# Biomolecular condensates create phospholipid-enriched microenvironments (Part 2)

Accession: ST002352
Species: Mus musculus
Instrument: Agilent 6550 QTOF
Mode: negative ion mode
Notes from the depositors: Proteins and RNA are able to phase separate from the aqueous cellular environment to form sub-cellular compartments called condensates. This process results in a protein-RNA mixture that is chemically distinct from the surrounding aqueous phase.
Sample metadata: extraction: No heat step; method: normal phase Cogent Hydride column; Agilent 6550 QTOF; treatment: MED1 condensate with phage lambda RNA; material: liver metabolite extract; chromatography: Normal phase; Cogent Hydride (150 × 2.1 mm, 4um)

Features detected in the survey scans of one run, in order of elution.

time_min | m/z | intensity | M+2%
1.44 | 391.253 | 1.8e4 | -
1.44 | 520.021 | 1.5e4 | -
1.46 | 355.285 | 4.1e4 | -
1.46 | 365.246 | 4.1e4 | -
1.46 | 309.000 | 3.2e4 | -
1.46 | 535.247 | 3.0e4 | -
1.46 | 278.153 | 3.0e4 | -
1.46 | 421.006 | 1.5e4 | -
1.46 | 325.001 | 1.4e4 | -
1.46 | 506.015 | 1.3e4 | -
1.46 | 321.008 | 1.3e4 | -
1.46 | 489.011 | 1.2e4 | -
1.46 | 539.017 | 1.2e4 | -
1.48 | 341.270 | 4.2e4 | -
1.48 | 253.051 | 4.1e4 | -
1.48 | 327.254 | 3.6e4 | -
1.48 | 121.030 | 1.9e4 | -
1.48 | 213.056 | 1.7e4 | -
1.48 | 275.000 | 1.5e4 | -
1.48 | 319.000 | 1.4e4 | -
1.48 | 477.004 | 1.4e4 | -
1.48 | 311.222 | 1.4e4 | -
1.48 | 323.002 | 1.3e4 | -
1.48 | 212.997 | 1.3e4 | -
1.48 | 271.001 | 1.2e4 | -
1.48 | 416.018 | 1.2e4 | -
1.48 | 564.022 | 1.0e4 | -
1.49 | 313.239 | 4.3e4 | -
1.49 | 551.242 | 3.6e4 | -
1.49 | 269.139 | 2.7e4 | -
1.49 | 299.223 | 2.4e4 | -
1.49 | 386.284 | 2.0e4 | -
1.49 | 513.014 | 1.6e4 | -
1.49 | 449.176 | 1.5e4 | -
1.49 | 357.006 | 1.4e4 | -
1.49 | 100.961 | 1.2e4 | -
1.51 | 254.987 | 3.8e4 | -
1.51 | 376.989 | 3.5e4 | -
1.51 | 285.207 | 2.8e4 | -
1.51 | 525.021 | 1.9e4 | -
1.51 | 271.192 | 1.7e4 | -
1.51 | 349.213 | 1.6e4 | -
1.51 | 370.997 | 1.5e4 | -
1.51 | 289.006 | 1.4e4 | -
1.51 | 331.002 | 1.3e4 | -
1.51 | 286.001 | 1.2e4 | -
1.51 | 222.985 | 1.2e4 | -
1.51 | 320.004 | 1.1e4 | -
1.52 | 390.297 | 2.9e4 | -
1.52 | 435.004 | 2.3e4 | -
1.52 | 467.008 | 2.1e4 | -
1.52 | 641.598 | 1.6e4 | -
1.52 | 257.176 | 1.4e4 | -
1.52 | 126.905 | 1.4e4 | -
1.52 | 236.999 | 1.2e4 | -
1.52 | 711.677 | 1.1e4 | -
1.52 | 374.009 | 1.1e4 | -
1.52 | 312.011 | 1.0e4 | -
1.54 | 418.273 | 2.9e4 | -
1.54 | 262.017 | 2.5e4 | -
1.54 | 353.000 | 2.0e4 | -
1.54 | 613.568 | 1.8e4 | -
1.54 | 655.614 | 1.5e4 | -
1.54 | 516.018 | 1.3e4 | -
1.54 | 365.008 | 1.3e4 | -
1.54 | 439.012 | 1.3e4 | -
1.54 | 415.006 | 1.2e4 | -
1.54 | 301.003 | 1.2e4 | -
1.54 | 392.010 | 1.2e4 | -
1.54 | 508.031 | 1.1e4 | -
1.54 | 526.025 | 1.1e4 | -
1.54 | 600.022 | 1.1e4 | -
1.54 | 845.030 | 1.0e4 | -
1.56 | 437.138 | 4.3e4 | -
1.56 | 402.278 | 3.0e4 | -
1.56 | 92.928 | 2.6e4 | -
1.56 | 189.056 | 2.5e4 | -
1.56 | 402.998 | 2.2e4 | -
1.56 | 403.066 | 2.0e4 | -
1.56 | 439.135 | 1.8e4 | -
1.56 | 154.999 | 1.8e4 | -
1.56 | 365.208 | 1.6e4 | -
1.56 | 509.009 | 1.5e4 | -
1.56 | 329.233 | 1.5e4 | -
1.56 | 321.001 | 1.5e4 | -
1.56 | 609.015 | 1.4e4 | -
1.56 | 122.976 | 1.2e4 | -
1.56 | 327.217 | 1.1e4 | -
1.56 | 825.028 | 1.0e4 | -
1.56 | 220.001 | 1.0e4 | -
1.57 | 375.981 | 2.6e4 | -
1.57 | 426.992 | 2.3e4 | -
1.57 | 218.965 | 2.2e4 | -
1.57 | 307.103 | 2.0e4 | -
1.57 | 235.999 | 1.9e4 | -
1.57 | 280.989 | 1.7e4 | -
1.57 | 335.005 | 1.6e4 | -
1.57 | 416.088 | 1.6e4 | -
1.57 | 571.520 | 1.6e4 | -
1.57 | 397.004 | 1.6e4 | -
